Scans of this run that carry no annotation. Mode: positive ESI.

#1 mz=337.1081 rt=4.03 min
strong (>30%): 337.105
medium (5-30%): 158.928 207.168 219.916 227.958 245.012 258.898 291.920 298.064 304.064 313.936 314.206 331.232 332.214

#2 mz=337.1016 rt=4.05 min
strong (>30%): 337.104
medium (5-30%): 85.965 200.938 224.938 249.132 252.084 284.112 292.906 303.921 326.895 327.104 330.926 331.214 332.056

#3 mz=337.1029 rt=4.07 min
strong (>30%): 337.105
medium (5-30%): 139.011 169.975 172.877 196.045 209.036 227.892 234.894 275.130 292.896 306.084 307.060 310.939 313.203

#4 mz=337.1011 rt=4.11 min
strong (>30%): 337.103
medium (5-30%): 98.099 156.015 159.036 220.978 252.983 272.898 274.904 277.131 299.358 312.903 314.903 319.667 335.228

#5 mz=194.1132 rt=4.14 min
strong (>30%): 194.117
medium (5-30%): 135.045 155.031 156.048 170.978 172.981 181.039

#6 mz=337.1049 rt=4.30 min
strong (>30%): 337.103
medium (5-30%): 217.013 235.112 243.031 255.001 261.982 282.951 319.218
weak (<5%): 194.930 233.921 241.948 246.074 252.938 302.906

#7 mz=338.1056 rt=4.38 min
strong (>30%): 118.992 125.988 137.131 212.138 245.084 275.064 276.880 294.141 306.966 308.031 311.199 312.909 320.220 338.109

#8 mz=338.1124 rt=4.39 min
strong (>30%): 331.222 338.111
medium (5-30%): 98.976 151.010 218.050 220.967 233.982 243.097 276.988 279.934 308.970 310.141 322.143 335.781

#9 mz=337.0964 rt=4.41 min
strong (>30%): 135.001 174.034 193.962 203.028 224.099 225.040 261.203 263.162 263.839 264.941 269.896 302.068 303.995 331.218

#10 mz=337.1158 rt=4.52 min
strong (>30%): 163.024 183.014 197.061 200.020 210.119 257.023 268.994 277.963 282.111 291.858 294.214 302.986 320.355 332.226

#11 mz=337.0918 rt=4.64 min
strong (>30%): 121.102 155.016 164.987 169.951 172.961 195.030 203.005 219.022 280.018 280.191 287.935 303.236 313.204 331.207

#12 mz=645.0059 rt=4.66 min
strong (>30%): 226.863 281.867 333.084 335.254 370.927 393.979 433.379 438.462 439.372 456.980 603.187 633.995 639.055 642.591

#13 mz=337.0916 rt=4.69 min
strong (>30%): 175.101 205.960 240.142 265.158 269.970 295.014 295.200 295.906 300.882 306.087 307.060 313.199 318.917 331.218

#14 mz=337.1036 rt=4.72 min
strong (>30%): 337.104
medium (5-30%): 84.081 155.026 199.020 250.933 255.035 260.967 268.966 269.076 286.863 304.892 319.164 331.215 332.200

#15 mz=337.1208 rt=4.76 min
strong (>30%): 215.022 248.867 257.156 292.958 319.849 331.218
medium (5-30%): 164.988 250.958 255.100 268.987 295.999 308.841 319.225 325.886

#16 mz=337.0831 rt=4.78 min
strong (>30%): 93.063 145.972 172.980 177.099 188.982 258.157 267.977 274.915 293.975 305.906 330.006 331.216 335.168 335.203

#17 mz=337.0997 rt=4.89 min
strong (>30%): 337.104
medium (5-30%): 121.077 131.003 199.011 205.921 229.947 232.835 244.957 249.990 268.083 305.010 329.926 331.206 333.218

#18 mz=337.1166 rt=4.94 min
strong (>30%): 134.922 190.870 196.944 197.984 210.034 233.851 277.014 288.910 288.953 305.098 310.887 315.145 328.920 330.885

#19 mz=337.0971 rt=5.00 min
strong (>30%): 82.945 88.036 109.061 123.043 225.121 232.926 236.963 240.904 264.051 264.927 291.122 292.050 298.918 304.027

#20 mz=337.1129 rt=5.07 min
strong (>30%): 80.950 84.960 219.071 233.126 254.894 255.973 292.152 295.139 302.952 303.105 319.191 320.176 331.213 335.158

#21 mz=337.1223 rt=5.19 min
strong (>30%): 99.985 145.065 167.069 215.995 222.103 254.929 255.906 266.112 283.852 288.895 303.914 327.225 331.217 334.888

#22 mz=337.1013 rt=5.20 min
strong (>30%): 337.106
medium (5-30%): 99.992 179.986 184.979 199.020 201.008 210.924 210.952 259.012 269.095 288.991 294.005 314.860 331.203

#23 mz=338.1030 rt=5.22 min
strong (>30%): 168.863 183.133 223.053 228.980 230.943 263.055 269.238 270.052 280.881 283.005 289.082 305.921 314.961 338.107

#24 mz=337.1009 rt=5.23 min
strong (>30%): 337.104
medium (5-30%): 155.016 201.022 275.000 321.205 331.214 335.221
weak (<5%): 284.061 297.009 310.868 319.121 321.988 325.107 335.075

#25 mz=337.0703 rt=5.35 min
strong (>30%): 125.988 152.935 179.964 193.079 205.195 249.181 266.903 267.018 294.947 303.089 313.897 314.874 331.215 335.214

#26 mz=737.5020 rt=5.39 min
strong (>30%): 737.502
medium (5-30%): 141.071 157.058 467.136 553.489 651.001 654.331 673.045 685.052
weak (<5%): 308.004 422.238 483.193 510.095 668.995

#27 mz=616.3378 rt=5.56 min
strong (>30%): 210.921 232.921 243.028 243.941 245.937 246.918 247.925 250.915 285.951 332.934 411.983 413.980 540.002 580.703

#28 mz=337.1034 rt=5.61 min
strong (>30%): 337.104
medium (5-30%): 118.919 164.074 195.133 265.053 274.959 277.988 286.018 308.055 320.962 330.934 331.219
weak (<5%): 81.071 224.940

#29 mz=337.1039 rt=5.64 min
strong (>30%): 337.106
medium (5-30%): 138.095 142.948 143.006 179.063 210.917 217.996 250.029 252.113 257.172 278.899 288.147 296.160 308.332

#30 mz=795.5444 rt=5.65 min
strong (>30%): 795.551
medium (5-30%): 171.085 184.077 292.923 302.025 483.667 502.863 518.485 531.081 546.909 721.756 753.434 769.342 780.883

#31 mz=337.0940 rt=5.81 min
strong (>30%): 135.112 163.026 207.023 213.075 231.946 256.038 262.012 264.964 290.945 293.003 296.969 297.976 313.101 331.217

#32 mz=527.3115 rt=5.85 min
strong (>30%): 341.305
medium (5-30%): 98.983 106.048 142.035 172.957 260.055 335.968 342.310 420.905 421.263 431.152 454.321 508.306 509.281

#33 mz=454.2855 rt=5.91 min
strong (>30%): 313.272
medium (5-30%): 149.100 152.890 232.116 267.269 314.279 320.825 370.976 383.167 393.248 395.179 431.827 436.293 444.536

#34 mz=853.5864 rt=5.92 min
strong (>30%): 853.586
medium (5-30%): 430.901 504.205 565.651 684.549 696.996 700.748 753.249 762.385 792.956 794.100 807.768 850.566 850.679

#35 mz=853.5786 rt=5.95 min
strong (>30%): 853.586
medium (5-30%): 106.054 198.971 203.094 298.852 421.231 520.385 543.326 669.599 681.386 721.004 773.162 781.026 850.471

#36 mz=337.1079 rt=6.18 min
strong (>30%): 337.104
medium (5-30%): 150.895 174.075 182.988 212.948 241.001 279.013 293.153 310.873 324.872 331.205 332.811 335.148 335.232

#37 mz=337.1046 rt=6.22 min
strong (>30%): 337.107
medium (5-30%): 118.922 155.018 182.077 200.998 252.095 271.118 291.058 293.102 296.148 314.177 331.110 335.318
weak (<5%): 271.144

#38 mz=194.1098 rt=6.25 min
strong (>30%): 135.044 180.187
medium (5-30%): 85.051 110.084 134.979 152.946 158.984 161.073 166.098 170.943 173.048

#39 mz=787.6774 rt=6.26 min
strong (>30%): 184.072
medium (5-30%): 202.115 220.882 232.995 276.004 342.887 347.672 400.350 628.444 695.500 745.027 772.030 785.508 787.681

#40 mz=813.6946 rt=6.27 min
strong (>30%): 184.074
medium (5-30%): 121.098 139.047 147.985 184.026 185.075 215.178 221.115 221.188 275.011 486.786 748.026 782.284 810.552

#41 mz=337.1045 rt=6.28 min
strong (>30%): 337.103
medium (5-30%): 141.020 146.104 216.084 265.109 275.013 293.122 295.996 301.372 302.187 303.055 314.055 314.170 331.218

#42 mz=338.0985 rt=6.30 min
strong (>30%): 95.085 120.088 147.082 169.042 172.945 176.931 227.134 273.000 285.068 286.076 288.001 288.825 308.901 332.235

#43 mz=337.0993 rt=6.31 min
strong (>30%): 337.103
medium (5-30%): 86.096 88.039 181.085 182.932 203.018 215.975 216.948 234.843 252.071 281.029 313.214 320.915 334.755

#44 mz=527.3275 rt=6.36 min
strong (>30%): 341.305 342.309
medium (5-30%): 102.053 155.008 302.153 302.848 315.127 341.921 354.299 383.375 396.269 409.069 421.276 508.301

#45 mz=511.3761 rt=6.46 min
strong (>30%): 142.027 369.353
medium (5-30%): 83.084 135.123 150.902 161.135 163.142 204.937 229.196 259.237 341.308 369.313 370.361 426.851

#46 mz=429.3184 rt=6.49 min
strong (>30%): 429.323
medium (5-30%): 128.959 136.009 175.084 285.107 290.889 295.871 311.046 362.750 363.883 382.177 384.271 398.286 426.830

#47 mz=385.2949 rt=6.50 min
strong (>30%): 385.294
medium (5-30%): 172.950 250.917 257.005 274.922 301.117 302.786 324.313 340.864 344.947 352.196 359.978 374.241 382.006

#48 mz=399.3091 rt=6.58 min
strong (>30%): 399.309
medium (5-30%): 157.125 184.073 211.096 222.950 243.849 245.934 248.914 295.075 295.959 331.960 341.726 346.988 397.334

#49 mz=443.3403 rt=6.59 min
strong (>30%): 154.942 215.993 229.147 275.005 289.170 324.076 347.290 385.020 398.040 421.299 423.960 426.327 431.288 441.317

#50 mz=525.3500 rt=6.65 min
strong (>30%): 341.304 421.277 525.357
medium (5-30%): 88.037 106.050 142.027 155.010 190.005 259.962 342.311 419.262 422.294 465.247 508.305

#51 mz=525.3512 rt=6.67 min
strong (>30%): 341.306 525.354
medium (5-30%): 106.050 142.025 215.146 242.046 260.043 261.188 342.303 383.368 421.280 422.268 475.785 508.314

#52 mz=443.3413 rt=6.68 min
strong (>30%): 80.950 112.918 115.009 133.090 193.156 237.973 255.762 266.055 288.935 387.009 397.064 409.210 434.037 434.806

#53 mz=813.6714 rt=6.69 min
strong (>30%): 184.073
medium (5-30%): 102.905 146.980 157.129 336.812 558.544 626.580 627.596 634.933 810.653
weak (<5%): 186.075 200.947 355.924 494.835

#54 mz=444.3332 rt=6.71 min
strong (>30%): 264.275 323.133 389.228 402.209 404.770 413.194 444.334
medium (5-30%): 97.102 322.198 342.058 369.198 392.033 399.262 442.295

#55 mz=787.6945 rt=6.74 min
strong (>30%): 184.072
weak (<5%): 124.999 185.083 264.282 265.269 352.929 447.294 462.984 470.171 724.915 725.996 738.104 745.007 785.598

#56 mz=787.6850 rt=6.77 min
strong (>30%): 184.073
medium (5-30%): 184.039 524.508
weak (<5%): 125.001 166.065 185.070 331.956 347.655 466.930 547.068 554.523 633.001 765.014 785.544

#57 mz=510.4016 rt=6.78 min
strong (>30%): 142.027 369.351
medium (5-30%): 95.088 147.115 161.135 175.146 215.181 233.222 370.349
weak (<5%): 109.105 137.130 141.987 163.147 269.039

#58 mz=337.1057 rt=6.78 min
strong (>30%): 337.109
medium (5-30%): 132.983 134.989 137.004 162.918 200.860 277.211 290.136 294.013 308.085 309.892 309.944 334.879
weak (<5%): 179.038

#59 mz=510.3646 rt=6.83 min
strong (>30%): 142.026 369.351
medium (5-30%): 370.354
weak (<5%): 125.131 135.116 147.118 175.155 179.171 201.162 231.219 259.244 320.885 327.284 508.026

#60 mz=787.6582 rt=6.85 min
strong (>30%): 184.072 787.669
medium (5-30%): 185.078 321.057 730.857
weak (<5%): 148.003 184.021 425.109 492.758 525.518 641.314 647.754 648.626 746.032

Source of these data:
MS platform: impact
Run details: run type: blank; method: C18 reverse phase, ESI positive, Maxis Impact HD
Dataset: Malawi Legume Study
